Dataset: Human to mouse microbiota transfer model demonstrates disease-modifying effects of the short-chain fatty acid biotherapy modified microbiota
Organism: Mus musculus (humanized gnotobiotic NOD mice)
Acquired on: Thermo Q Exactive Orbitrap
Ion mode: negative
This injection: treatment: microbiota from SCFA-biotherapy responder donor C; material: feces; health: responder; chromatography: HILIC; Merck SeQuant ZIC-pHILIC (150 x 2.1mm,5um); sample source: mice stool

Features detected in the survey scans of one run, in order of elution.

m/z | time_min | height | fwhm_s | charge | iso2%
158.064 | 10.33 | 7.5e5 | 11 | - | -
567.202 | 10.33 | 3.3e5 | 9 | - | -
431.083 | 10.33 | 2.9e5 | 14 | - | -
130.082 | 10.33 | 2.7e5 | 6 | - | -
223.082 | 10.33 | 2.7e5 | 14 | - | -
375.086 | 10.33 | 2.5e5 | 10 | - | -
271.094 | 10.33 | 2.5e5 | 9 | - | -
256.094 | 10.35 | 1.8e6 | 22 | - | -
176.046 | 10.35 | 1.1e6 | 15 | - | -
246.088 | 10.35 | 7.9e5 | 12 | - | -
384.115 | 10.35 | 5.7e5 | 12 | 1 | -
87.008 | 10.35 | 5.0e5 | 15 | - | -
384.076 | 10.35 | 4.9e5 | 24 | - | -
155.082 | 10.35 | 4.0e5 | 14 | - | -
307.085 | 10.36 | 7.9e5 | 22 | - | -
231.124 | 10.36 | 7.4e5 | 10 | - | -
307.130 | 10.36 | 6.3e5 | 21 | - | -
242.102 | 10.36 | 4.4e5 | 19 | - | -
245.030 | 10.36 | 4.1e5 | 18 | - | -
253.131 | 10.36 | 3.1e5 | 15 | - | -
261.044 | 10.36 | 3.0e5 | 10 | - | -
433.112 | 10.36 | 2.9e5 | 13 | - | -
452.141 | 10.36 | 2.7e5 | 13 | - | -
181.037 | 10.38 | 2.6e6 | 15 | - | -
143.035 | 10.38 | 2.1e6 | 25 | - | -
201.041 | 10.38 | 1.5e6 | 26 | - | -
281.114 | 10.38 | 6.6e5 | 27 | - | -
153.039 | 10.38 | 6.0e5 | 18 | - | -
265.068 | 10.38 | 5.8e5 | 20 | - | -
488.188 | 10.38 | 5.1e5 | 18 | - | -
273.097 | 10.38 | 4.4e5 | 25 | - | -
306.098 | 10.38 | 4.3e5 | 21 | - | -
201.996 | 10.38 | 3.0e5 | 10 | - | -
293.088 | 10.38 | 3.0e5 | 25 | - | -
156.943 | 10.38 | 2.9e5 | 17 | - | -
317.136 | 10.39 | 2.0e6 | 27 | 1 | -
271.082 | 10.39 | 1.3e6 | 17 | - | -
157.050 | 10.39 | 1.1e6 | 22 | - | -
369.141 | 10.39 | 5.3e5 | 17 | - | -
227.012 | 10.39 | 4.7e5 | 13 | - | -
532.181 | 10.39 | 4.3e5 | 16 | - | -
345.130 | 10.39 | 3.4e5 | 5 | - | -
267.099 | 10.39 | 3.3e5 | 21 | - | -
209.047 | 10.39 | 3.0e5 | 13 | - | -
147.045 | 10.39 | 2.9e5 | 11 | - | -
251.023 | 10.39 | 2.8e5 | 15 | - | -
285.109 | 10.41 | 2.4e6 | 25 | - | -
284.044 | 10.41 | 6.9e5 | 26 | - | -
396.129 | 10.41 | 6.4e5 | 17 | - | -
155.035 | 10.41 | 6.1e5 | 21 | - | -
199.097 | 10.41 | 5.9e5 | 32 | - | -
357.142 | 10.41 | 4.1e5 | 7 | - | -
289.165 | 10.41 | 3.9e5 | 21 | - | -
393.152 | 10.41 | 3.9e5 | 18 | - | -
473.177 | 10.41 | 3.8e5 | 22 | - | -
210.088 | 10.41 | 3.5e5 | 14 | - | -
343.116 | 10.41 | 3.5e5 | 26 | - | -
326.110 | 10.42 | 6.6e5 | 14 | - | -
229.108 | 10.42 | 3.0e5 | 27 | - | -
171.066 | 10.42 | 2.7e5 | 8 | - | -
320.077 | 10.44 | 1.4e6 | 15 | 1 | -
417.150 | 10.44 | 8.4e5 | 10 | - | -
214.018 | 10.44 | 3.2e5 | 13 | - | -
269.081 | 10.44 | 3.0e5 | 21 | - | -
314.088 | 10.44 | 2.8e5 | 5 | - | -
312.107 | 10.44 | 2.7e5 | 7 | - | -
226.011 | 10.45 | 2.3e6 | 32 | - | -
202.103 | 10.45 | 2.0e6 | 7 | - | -
202.036 | 10.45 | 1.8e6 | 5 | - | -
297.109 | 10.45 | 1.5e6 | 25 | - | -
327.094 | 10.45 | 5.9e5 | 6 | - | -
321.109 | 10.45 | 5.0e5 | 19 | - | -
739.495 | 10.45 | 3.7e5 | 25 | - | -
87.045 | 10.45 | 3.2e5 | 29 | - | -
258.076 | 10.45 | 3.2e5 | 15 | - | -
234.099 | 10.45 | 3.1e5 | 14 | - | -
230.067 | 10.47 | 7.5e5 | 30 | - | -
162.049 | 10.47 | 7.1e5 | 30 | - | -
428.086 | 10.47 | 5.5e5 | 18 | - | -
87.008 | 10.47 | 5.4e5 | 15 | - | -
153.030 | 10.47 | 5.1e5 | 13 | - | -
388.124 | 10.47 | 4.4e5 | 21 | - | -
151.061 | 10.47 | 3.3e5 | 6 | - | -
215.066 | 10.47 | 3.0e5 | 51 | - | -
247.082 | 10.47 | 2.8e5 | 43 | - | -
227.003 | 10.48 | 1.4e6 | 23 | - | -
364.125 | 10.48 | 7.8e5 | 22 | - | -
159.535 | 10.48 | 6.4e5 | 14 | - | -
255.098 | 10.48 | 6.1e5 | 51 | - | -
186.041 | 10.48 | 5.4e5 | 13 | - | -
85.029 | 10.48 | 3.1e5 | 5 | - | -
150.049 | 10.48 | 2.8e5 | 6 | - | -
225.125 | 10.48 | 2.8e5 | 15 | - | -
342.131 | 10.50 | 1.1e6 | 41 | - | -
191.013 | 10.50 | 8.7e5 | 12 | - | -
490.155 | 10.50 | 5.1e5 | 17 | - | -
230.114 | 10.50 | 5.0e5 | 52 | - | -
201.995 | 10.50 | 3.2e5 | 14 | - | -
367.146 | 10.50 | 2.8e5 | 5 | - | -
283.094 | 10.51 | 1.7e6 | 15 | - | -
